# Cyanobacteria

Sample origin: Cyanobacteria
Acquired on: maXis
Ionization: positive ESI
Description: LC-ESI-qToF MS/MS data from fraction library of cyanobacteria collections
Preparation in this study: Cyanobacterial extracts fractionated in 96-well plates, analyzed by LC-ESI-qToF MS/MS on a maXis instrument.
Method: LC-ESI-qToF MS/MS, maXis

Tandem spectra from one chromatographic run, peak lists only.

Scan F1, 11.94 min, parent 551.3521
S (> 20 %): 508.5439 / 509.5464 / 551.3511
M (5–20 %): 145.1384 / 197.1977 / 226.9504 / 254.2835 / 305.2087 / 481.2566 / 494.5702 / 509.6015 / 520.5922 / 548.3432 / 548.4319 / 548.8561 / 549.4111 / 549.4523 / 549.6024

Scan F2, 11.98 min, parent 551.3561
S (> 20 %): 481.2648 / 508.5420 / 551.3497
M (5–20 %): 158.9661 / 256.2588 / 303.1365 / 399.3301 / 403.3051 / 413.2740 / 466.5077 / 467.5399 / 509.5487 / 510.5396 / 521.3235 / 548.3434 / 548.6044 / 549.3476 / 549.4249

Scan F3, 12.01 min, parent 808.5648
S (> 20 %): 146.1174 / 226.9517
M (5–20 %): 90.9737 / 100.1114 / 147.0908 / 147.1178 / 149.1314 / 150.1284 / 158.9678 / 198.9570 / 362.9255 / 425.3455 / 430.9223 / 431.9110 / 440.2127 / 566.8931 / 605.8995 / 727.5095

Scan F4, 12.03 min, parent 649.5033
S (> 20 %): 235.1294 / 547.3966 / 647.5243 / 649.4995
M (5–20 %): 149.0957 / 206.1290 / 226.9516 / 304.2698 / 317.2162 / 318.2134 / 319.2274 / 320.2271 / 321.2381 / 322.2526 / 548.3945 / 632.5283 / 646.4993 / 647.4589

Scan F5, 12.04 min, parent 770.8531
S (> 20 %): 108.0812 / 226.9510 / 430.9151 / 498.9049
M (5–20 %): 109.0756 / 121.0221 / 129.9977 / 158.9664 / 263.1238 / 317.9042 / 358.1547 / 362.9236 / 498.9625 / 566.8941 / 634.8816 / 702.8712 / 727.4846 / 730.1452

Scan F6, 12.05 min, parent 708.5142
S (> 20 %): 439.2041 / 495.2656 / 496.2695 / 551.3279 / 607.3897 / 663.4530 / 664.4565 / 708.5114
M (5–20 %): 440.2067 / 497.2709 / 552.3329 / 608.3934 / 665.4611
W (≤ 5 %): 383.1385 / 553.3369

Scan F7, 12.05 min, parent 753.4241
S (> 20 %): 685.4357 / 686.4415
M (5–20 %): 94.0640 / 329.0829 / 339.1343 / 551.4341 / 579.3524 / 584.4558 / 687.4449 / 705.4947 / 709.3832 / 710.3787 / 711.3768 / 749.4825 / 750.5492 / 751.3895 / 751.5584 / 753.4180

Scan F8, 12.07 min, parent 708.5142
S (> 20 %): 439.2036 / 495.2665 / 496.2700 / 551.3284 / 663.4541 / 664.4571 / 708.5115
M (5–20 %): 440.2074 / 497.2697 / 552.3318 / 607.3919 / 608.3953 / 665.4596

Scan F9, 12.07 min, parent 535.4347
S (> 20 %): 535.4340
W (≤ 5 %): 165.1258 / 205.8428 / 221.1243 / 226.9526 / 265.9725 / 272.2540 / 282.3184 / 284.2916 / 285.3013 / 301.2137 / 421.1525 / 430.9256 / 532.5310 / 532.8663 / 533.4214 / 533.5618 / 533.8362

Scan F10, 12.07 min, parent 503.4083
S (> 20 %): 503.4066
M (5–20 %): 252.8717 / 500.5120
W (≤ 5 %): 93.0702 / 129.9882 / 184.8979 / 200.9511 / 226.9539 / 227.0918 / 228.0976 / 228.1247 / 260.2072 / 393.9405 / 437.2359 / 459.2169 / 468.3072 / 501.3527 / 501.5114

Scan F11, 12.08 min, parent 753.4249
S (> 20 %): 685.4333 / 686.4326 / 709.3795 / 753.4216
M (5–20 %): 94.0653 / 221.1479 / 245.1720 / 339.1385 / 419.7492 / 579.3557 / 619.4934 / 620.4885 / 685.9838 / 687.4399 / 706.5123 / 710.3962 / 711.3824 / 713.3943

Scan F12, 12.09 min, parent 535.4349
S (> 20 %): 535.4326
W (≤ 5 %): 149.0245 / 165.1258 / 199.0552 / 207.1353 / 226.9501 / 256.2541 / 265.9612 / 284.2953 / 284.3449 / 340.3552 / 460.8258 / 531.5390 / 532.5386 / 533.3325 / 533.3466 / 533.4754 / 533.8593

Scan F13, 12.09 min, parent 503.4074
S (> 20 %): 503.4053
M (5–20 %): 500.5211
W (≤ 5 %): 129.9858 / 145.1050 / 162.0550 / 195.0602 / 209.0330 / 265.9637 / 312.2272 / 388.1706 / 407.3204 / 437.1988 / 437.2412 / 457.2626 / 483.7429 / 501.3351 / 501.3761 / 501.5263

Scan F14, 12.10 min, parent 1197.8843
S (> 20 %): 535.4346 / 536.4371 / 685.4343
M (5–20 %): 537.4433 / 686.4426 / 687.4445 / 1197.8842
W (≤ 5 %): 226.9503 / 289.7195

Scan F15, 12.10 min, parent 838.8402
S (> 20 %): 158.9649 / 173.0778 / 174.0795 / 226.9501 / 362.9264 / 430.9114 / 566.8920 / 702.8608
M (5–20 %): 175.1230 / 179.0266 / 326.8876 / 497.9626 / 498.8956 / 535.4354 / 536.4503 / 634.8810 / 770.8585 / 771.5000

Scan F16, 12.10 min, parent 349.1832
S (> 20 %): 349.1846
M (5–20 %): 116.8463 / 145.9574 / 214.0522 / 218.1775 / 220.1190 / 231.0980 / 245.1593 / 249.1422 / 265.1453 / 291.1542 / 347.1334 / 347.1792 / 347.2410

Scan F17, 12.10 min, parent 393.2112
S (> 20 %): 226.9512 / 393.2087
M (5–20 %): 158.9665 / 277.0726 / 325.2237 / 372.8252 / 391.1671 / 391.2768 / 391.3098

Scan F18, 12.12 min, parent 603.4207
S (> 20 %): 535.4319 / 536.4342
M (5–20 %): 122.0950 / 226.9540 / 358.2103 / 362.9286 / 537.4413
W (≤ 5 %): 116.9927 / 146.1210 / 158.9642 / 193.0851 / 277.2152 / 301.1756 / 365.2060 / 437.8711 / 476.4563 / 601.5139

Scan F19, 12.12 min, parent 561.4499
S (> 20 %): 558.5539 / 559.4214 / 561.4513
M (5–20 %): 158.9700 / 203.0568 / 226.9507 / 253.1954 / 267.2310 / 284.3047 / 337.1794 / 355.1816 / 447.1705 / 449.1891 / 496.4717 / 524.2617 / 558.3489 / 559.3779 / 559.5582

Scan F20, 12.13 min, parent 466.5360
S (> 20 %): 129.9880 / 466.5327
M (5–20 %): 159.9692 / 201.0850 / 226.9478 / 233.1448 / 252.8788 / 265.9658 / 275.1018 / 280.1189 / 362.9351 / 422.3505 / 463.2747 / 463.3072 / 463.7784 / 464.2697 / 464.3026 / 464.7863

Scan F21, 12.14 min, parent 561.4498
S (> 20 %): 561.4476
M (5–20 %): 447.1661 / 558.5539 / 559.3763 / 559.5548
W (≤ 5 %): 137.0961 / 258.1942 / 267.2286 / 269.2372 / 291.8332 / 307.2320 / 381.2177 / 437.6891 / 449.1825 / 450.2355 / 495.8631 / 517.4000 / 559.4288

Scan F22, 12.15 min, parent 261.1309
S (> 20 %): 261.1304
M (5–20 %): 259.1063
W (≤ 5 %): 115.9893 / 123.0489 / 179.1434 / 180.9864 / 210.0466 / 217.1171 / 243.8922 / 259.1516 / 259.1865

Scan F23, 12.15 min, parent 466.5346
S (> 20 %): 466.5356
M (5–20 %): 149.0242 / 256.2678 / 265.9633 / 341.2032 / 421.1628 / 463.2859 / 463.7725 / 463.8032
W (≤ 5 %): 148.0782 / 226.9492 / 240.2322 / 242.2867 / 243.2865 / 329.2300 / 331.1814 / 359.2183 / 463.1905

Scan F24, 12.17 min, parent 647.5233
S (> 20 %): 207.0983 / 235.1288 / 319.2226 / 321.2370 / 647.5210
M (5–20 %): 149.0926 / 177.1235 / 195.1009 / 208.1031 / 223.1302 / 236.1323 / 304.2725 / 317.2047 / 320.2255 / 447.3806 / 475.4108 / 601.5128 / 645.4985

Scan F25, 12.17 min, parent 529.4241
S (> 20 %): 529.4207
M (5–20 %): 226.9485
W (≤ 5 %): 78.0072 / 127.0364 / 219.0591 / 263.9558 / 275.1959 / 280.1605 / 347.2873 / 352.8952 / 460.1015 / 464.1859 / 475.3073 / 481.5022 / 496.3268 / 526.3364 / 527.2872 / 527.4001

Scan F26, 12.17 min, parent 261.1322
S (> 20 %): 261.1286
W (≤ 5 %): 188.9783 / 191.0083 / 202.1491 / 219.1533 / 259.0351 / 259.0895 / 259.1221 / 259.1632 / 259.2754

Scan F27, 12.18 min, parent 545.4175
S (> 20 %): 191.1024 / 545.4116
M (5–20 %): 133.0640 / 139.0272 / 192.1103 / 193.1044 / 267.1156 / 268.1370 / 303.1075 / 343.1089 / 349.1851 / 467.5035 / 472.2144 / 481.2603
W (≤ 5 %): 287.1895 / 445.3192 / 518.4988 / 543.4391

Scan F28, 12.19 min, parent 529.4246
S (> 20 %): 529.4238
M (5–20 %): 226.9499
W (≤ 5 %): 158.9615 / 185.8896 / 227.0434 / 228.1002 / 245.0686 / 301.2069 / 319.1931 / 424.2702 / 481.5232 / 493.9199 / 495.8369 / 513.4874 / 518.8092 / 526.3051 / 527.3391 / 527.4899

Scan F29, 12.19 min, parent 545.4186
S (> 20 %): 191.1031 / 267.1205 / 545.4182
M (5–20 %): 168.9701 / 192.1115 / 223.1349 / 226.9451 / 268.1315 / 435.1657 / 439.1479 / 481.2681 / 499.3797 / 502.5001 / 504.3866 / 543.2963 / 543.3450 / 543.3821 / 543.4980

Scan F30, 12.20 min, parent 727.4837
S (> 20 %): 685.4344 / 686.4404
M (5–20 %): 136.0705 / 158.9628 / 226.9494 / 249.1468 / 257.1466 / 294.9594 / 339.1331 / 386.2315 / 536.2749 / 588.9161 / 661.2977 / 685.5390 / 687.4437
W (≤ 5 %): 124.1575 / 245.1060 / 278.1794

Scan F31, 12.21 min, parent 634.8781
S (> 20 %): 158.9628 / 207.0991 / 226.9508 / 304.2719 / 362.9295 / 430.9137
M (5–20 %): 221.1104 / 222.1193 / 227.9513 / 305.2039 / 305.2818 / 483.5264 / 498.8988 / 502.3773 / 585.1551 / 585.4882 / 632.4843 / 632.9128

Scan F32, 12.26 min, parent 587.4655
S (> 20 %): 587.4641
M (5–20 %): 175.1122 / 181.1550 / 257.1530 / 261.1835 / 262.1912 / 280.1217 / 294.9321 / 309.2063 / 318.8909 / 363.2455 / 393.1895 / 430.9152 / 537.9308 / 584.3704 / 584.4330 / 585.3846 / 585.4642

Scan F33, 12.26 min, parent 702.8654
S (> 20 %): 158.9639 / 223.1284 / 226.9507 / 430.9128 / 431.9161
M (5–20 %): 94.0632 / 175.0885 / 195.1266 / 224.1319 / 234.1612 / 263.1626 / 264.1626 / 362.9242 / 432.9174 / 498.9018 / 566.8884 / 634.8773 / 699.4641

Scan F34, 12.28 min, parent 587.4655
S (> 20 %): 587.4641
M (5–20 %): 111.0426 / 152.1159 / 217.1259 / 226.9495 / 251.1027 / 272.2171 / 280.2049 / 335.2263 / 352.9087 / 379.9171 / 398.8369 / 473.1897 / 489.4316 / 551.3392 / 584.6145 / 585.3739 / 585.4495

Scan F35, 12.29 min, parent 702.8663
S (> 20 %): 158.9634 / 226.9510 / 234.1608 / 263.1584 / 362.9220 / 430.9139 / 431.9118 / 498.8964
M (5–20 %): 223.1319 / 227.9538 / 249.1920 / 265.9610 / 294.9378 / 494.5670 / 499.8954 / 566.8868 / 634.8741 / 699.4739

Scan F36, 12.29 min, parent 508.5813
S (> 20 %): 508.5825
M (5–20 %): 203.1783 / 217.1054 / 226.9563 / 228.0992 / 256.2580 / 266.2835 / 271.3116 / 341.1885 / 368.9839 / 371.1548 / 402.6736 / 415.0803 / 441.2997 / 492.5450 / 505.3077 / 505.3449 / 506.5185

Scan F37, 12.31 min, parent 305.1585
S (> 20 %): 305.1580
M (5–20 %): 169.0995 / 222.9863 / 239.0863 / 303.1390 / 303.2024

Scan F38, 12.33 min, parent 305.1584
S (> 20 %): 305.1588
M (5–20 %): 177.1774 / 231.2182 / 236.1223 / 259.2470 / 300.2528 / 303.1290

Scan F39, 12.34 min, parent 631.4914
S (> 20 %): 193.0813 / 226.9498 / 304.1973 / 362.9254 / 430.9117 / 631.4938
M (5–20 %): 158.9651 / 166.0924 / 221.1085 / 227.9590 / 233.1165 / 261.1455 / 304.2739 / 305.2219 / 431.9182 / 449.1784 / 498.8955 / 629.4628

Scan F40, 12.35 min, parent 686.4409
S (> 20 %): 362.9275 / 617.4713 / 683.4297 / 684.4352 / 686.4382
M (5–20 %): 78.0022 / 86.9567 / 220.1429 / 250.1417 / 280.9949 / 296.2252 / 305.1877 / 331.1952 / 334.1194 / 352.8367 / 495.1986 / 619.4878 / 643.5411

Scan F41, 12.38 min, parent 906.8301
S (> 20 %): 226.9503 / 362.9295 / 430.9100 / 498.8953 / 770.8527 / 903.5611
M (5–20 %): 337.2672 / 403.3658 / 478.2435 / 494.5742 / 566.8931 / 585.2065 / 585.2451 / 633.5149 / 634.8751 / 702.8675 / 772.5173 / 904.5751

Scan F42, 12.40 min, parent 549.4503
S (> 20 %): 549.4521
M (5–20 %): 135.0027 / 141.0536 / 161.1369 / 175.0706 / 178.9949 / 200.1071 / 218.0808 / 226.9552 / 299.2896 / 369.1953 / 451.2301 / 465.5295 / 481.2672 / 507.1407 / 546.4778 / 547.3435 / 547.4204

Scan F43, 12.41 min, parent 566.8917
S (> 20 %): 158.9642 / 226.9501 / 362.9272 / 430.9123 / 522.5582
M (5–20 %): 197.9732 / 257.1122 / 265.2170 / 284.2935 / 294.9435 / 520.3622 / 520.5758 / 523.5632 / 525.4177 / 548.5687 / 563.4589 / 565.2963 / 565.3448

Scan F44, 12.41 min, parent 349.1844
S (> 20 %): 349.1838
M (5–20 %): 216.9214 / 221.1126 / 247.1706 / 261.1457 / 280.9959 / 301.1656 / 311.0823 / 347.1340 / 347.1764 / 347.2112

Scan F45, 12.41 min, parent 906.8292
S (> 20 %): 226.9516 / 362.9243 / 634.8722 / 702.8597 / 770.8508
M (5–20 %): 151.1117 / 189.1465 / 200.1183 / 227.9601 / 265.9585 / 294.9373 / 357.1994 / 430.9207 / 449.1915 / 627.2346 / 838.8602 / 883.0256 / 903.5618

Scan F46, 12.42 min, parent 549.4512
S (> 20 %): 549.4480
M (5–20 %): 162.1413 / 200.9552 / 208.9526 / 217.9337 / 226.9546 / 265.9661 / 346.2851 / 464.5240 / 481.2651 / 508.5366 / 529.4309 / 547.4384 / 547.4768
W (≤ 5 %): 259.1169 / 271.1518 / 295.1276 / 546.6821

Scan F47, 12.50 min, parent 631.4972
S (> 20 %): 158.9625 / 226.9505 / 362.9262 / 430.9109
M (5–20 %): 179.0691 / 219.1008 / 221.1164 / 235.1387 / 249.1428 / 294.9340 / 449.1797 / 461.4098 / 474.3148 / 475.3040 / 498.9020 / 511.5715 / 585.4622 / 631.4932
